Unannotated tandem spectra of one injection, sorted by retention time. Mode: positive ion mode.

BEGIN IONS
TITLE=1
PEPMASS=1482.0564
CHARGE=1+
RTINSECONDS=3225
760.7103 100
759.6147 97
721.5746 96
722.6238 77
761.6788 67
723.6714 45
758.6545 42
720.7773 39
736.7072 21
1422.2092 18
END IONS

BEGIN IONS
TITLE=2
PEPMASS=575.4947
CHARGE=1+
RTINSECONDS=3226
95.0844 100
121.0997 86
135.1151 84
109.0999 62
575.4957 58
97.1001 54
149.1305 37
123.1154 33
93.0688 31
107.0843 30
END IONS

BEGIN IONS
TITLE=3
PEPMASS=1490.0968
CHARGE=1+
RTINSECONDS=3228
732.5624 100
758.6069 97
772.5970 18
746.6270 16
941.7415 7
915.7776 7
759.6521 5
1431.1132 5
730.5986 3
1430.3765 2
END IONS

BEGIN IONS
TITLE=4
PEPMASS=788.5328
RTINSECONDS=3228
729.6167 100
690.3914 69
603.6205 50
550.2098 48
758.9634 44
665.2667 31
185.0868 7
END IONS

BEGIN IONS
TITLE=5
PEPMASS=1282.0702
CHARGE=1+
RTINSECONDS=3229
701.1620 100
1265.1672 53
673.0667 22
1264.1167 6
759.3373 2
700.2527 2
719.1263 2
END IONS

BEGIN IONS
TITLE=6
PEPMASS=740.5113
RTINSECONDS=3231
599.4947 100
184.0707 67
313.2695 47
203.1765 7
239.2333 4
95.0844 4
330.2748 4
119.0840 3
109.0998 3
133.0994 2
END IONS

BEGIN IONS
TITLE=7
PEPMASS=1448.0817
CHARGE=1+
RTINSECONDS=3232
758.6122 100
690.5521 74
772.5993 12
704.6458 11
941.6743 8
1389.1627 4
873.7168 4
742.6067 2
END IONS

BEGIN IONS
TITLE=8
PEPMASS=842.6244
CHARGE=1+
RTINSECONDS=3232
184.0735 100
824.6515 16
754.8369 9
662.5504 6
660.0752 6
160.0505 4
502.4880 3
783.7251 3
556.2290 3
657.3811 2
END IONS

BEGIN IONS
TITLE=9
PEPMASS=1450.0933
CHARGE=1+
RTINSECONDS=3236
759.6285 100
758.6650 92
691.6109 82
690.6036 75
760.6094 21
692.6062 18
773.6416 16
772.6512 16
705.6451 12
942.6569 12
END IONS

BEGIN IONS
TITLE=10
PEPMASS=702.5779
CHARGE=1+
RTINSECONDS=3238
522.5164 100
184.0706 73
284.2908 27
256.2598 12
266.2805 11
302.3011 10
540.5271 5
504.5060 5
339.2836 3
END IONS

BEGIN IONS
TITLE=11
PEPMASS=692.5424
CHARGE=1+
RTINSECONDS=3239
184.0634 100
185.1957 22
520.6108 18
679.4025 15
351.1539 12
353.4322 10
675.0380 9
265.2793 8
END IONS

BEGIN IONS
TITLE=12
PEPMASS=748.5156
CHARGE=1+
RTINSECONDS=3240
623.5824 100
184.1570 78
624.6034 76
390.1799 12
603.5842 10
602.6460 7
466.2874 5
625.6227 5
184.9627 4
650.4301 4
END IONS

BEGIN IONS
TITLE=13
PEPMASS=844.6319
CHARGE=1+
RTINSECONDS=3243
184.0731 100
186.0225 23
264.1720 18
659.5891 17
520.5027 15
785.6136 14
185.1758 12
805.7012 10
826.6094 10
746.4877 10
END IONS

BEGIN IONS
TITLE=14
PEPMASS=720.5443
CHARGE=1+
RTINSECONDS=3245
597.5698 100
183.9957 90
386.3201 7
185.0422 4
676.8291 4
358.2448 3
678.7299 2
END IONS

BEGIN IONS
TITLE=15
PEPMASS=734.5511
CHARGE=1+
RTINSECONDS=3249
184.0550 100
184.9457 12
496.2656 11
719.3707 10
186.0692 8
589.7699 5
552.5414 3
END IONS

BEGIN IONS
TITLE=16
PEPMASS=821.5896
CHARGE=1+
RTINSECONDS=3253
184.0706 100
185.0741 16
765.3727 14
186.0743 7
638.4171 6
766.3853 3
124.9971 3
END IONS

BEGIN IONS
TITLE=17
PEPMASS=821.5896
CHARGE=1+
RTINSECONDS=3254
765.5292 100
638.7047 36
766.4230 26
347.1901 21
743.6449 16
503.4160 16
763.5131 15
487.5252 14
761.7590 12
640.9977 10
END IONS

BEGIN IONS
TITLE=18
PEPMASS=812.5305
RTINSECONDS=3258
753.5529 100
208.0079 38
184.0287 34
725.6068 25
605.7551 19
627.5247 15
503.3344 11
648.5552 9
769.5626 8
794.8481 5
END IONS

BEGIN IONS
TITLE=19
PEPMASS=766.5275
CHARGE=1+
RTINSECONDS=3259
625.5098 100
339.2846 91
184.0706 62
203.1765 16
95.0844 16
265.2489 13
121.0996 11
119.0840 11
109.0998 10
330.2745 10
END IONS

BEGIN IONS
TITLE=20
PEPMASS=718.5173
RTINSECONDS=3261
184.0939 100
675.7235 74
379.3422 57
661.6212 51
378.2925 49
674.6069 38
659.6332 31
185.2000 27
294.9294 27
577.7350 25
END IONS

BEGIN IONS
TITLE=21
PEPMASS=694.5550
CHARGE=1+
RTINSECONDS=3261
184.0706 100
185.0742 26
186.0749 11
124.9980 2
END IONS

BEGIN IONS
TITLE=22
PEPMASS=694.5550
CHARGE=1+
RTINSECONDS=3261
184.0800 100
185.1308 56
676.3531 14
186.1326 11
506.2746 11
534.2744 10
366.0574 10
651.4493 8
409.2132 7
636.7605 6
END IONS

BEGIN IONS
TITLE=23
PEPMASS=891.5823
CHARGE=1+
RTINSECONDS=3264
832.6600 100
831.7084 13
873.9617 12
548.6709 10
793.5574 10
777.7966 10
847.6699 6
839.0319 5
742.6219 4
311.2982 4
END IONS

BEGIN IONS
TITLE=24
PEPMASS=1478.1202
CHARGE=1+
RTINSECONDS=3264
692.6513 100
693.6280 99
785.6442 92
784.6849 68
786.6127 22
799.6542 20
694.6137 17
798.6592 14
706.6210 14
707.6290 12
END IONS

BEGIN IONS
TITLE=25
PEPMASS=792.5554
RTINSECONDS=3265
183.9918 100
607.5677 22
651.6350 15
184.9385 7
551.2983 5
606.6325 5
186.0178 3
694.5503 3
733.4122 3
552.3314 3
END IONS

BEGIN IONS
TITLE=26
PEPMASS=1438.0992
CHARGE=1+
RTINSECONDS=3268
692.6265 100
746.5679 79
760.5895 16
747.5674 14
691.6021 12
706.6288 11
929.6317 10
690.5784 10
1379.0834 7
875.7622 3
END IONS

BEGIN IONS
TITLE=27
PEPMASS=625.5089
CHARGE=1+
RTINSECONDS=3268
339.2845 100
95.0843 73
121.0995 52
119.0840 50
91.0531 44
109.0998 42
93.0687 38
135.1149 38
105.0685 38
133.0993 35
END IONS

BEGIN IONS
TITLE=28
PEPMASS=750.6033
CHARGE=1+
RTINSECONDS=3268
184.0706 100
185.0741 33
186.0749 33
187.0781 7
124.9979 4
END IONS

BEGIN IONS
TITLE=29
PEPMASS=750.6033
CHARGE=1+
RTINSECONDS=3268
184.1198 100
185.0688 46
731.6476 38
390.2614 17
627.5935 11
186.0405 9
652.5331 8
661.7628 8
689.6763 7
380.3342 2
END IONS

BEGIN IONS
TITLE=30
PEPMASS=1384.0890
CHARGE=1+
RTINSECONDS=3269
692.6492 100
706.6191 14
693.6154 13
875.7223 9
691.7911 9
690.6539 5
1325.2023 4
694.6376 2
END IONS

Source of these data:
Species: Homo sapiens
MS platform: LTQ Orbitrap Velos
Material: cultured lung cells, lipid extract
Method: lipidomics LC-MS/MS, positive mode, C18 column, LTQ Orbitrap Velos
Time: 24 h
Extract: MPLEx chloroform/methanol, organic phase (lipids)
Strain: Calu-3
Treatment: pandemic H1N1 influenza virus (Cal04)
Project: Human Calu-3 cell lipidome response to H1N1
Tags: omics, lipidomics, H7N9
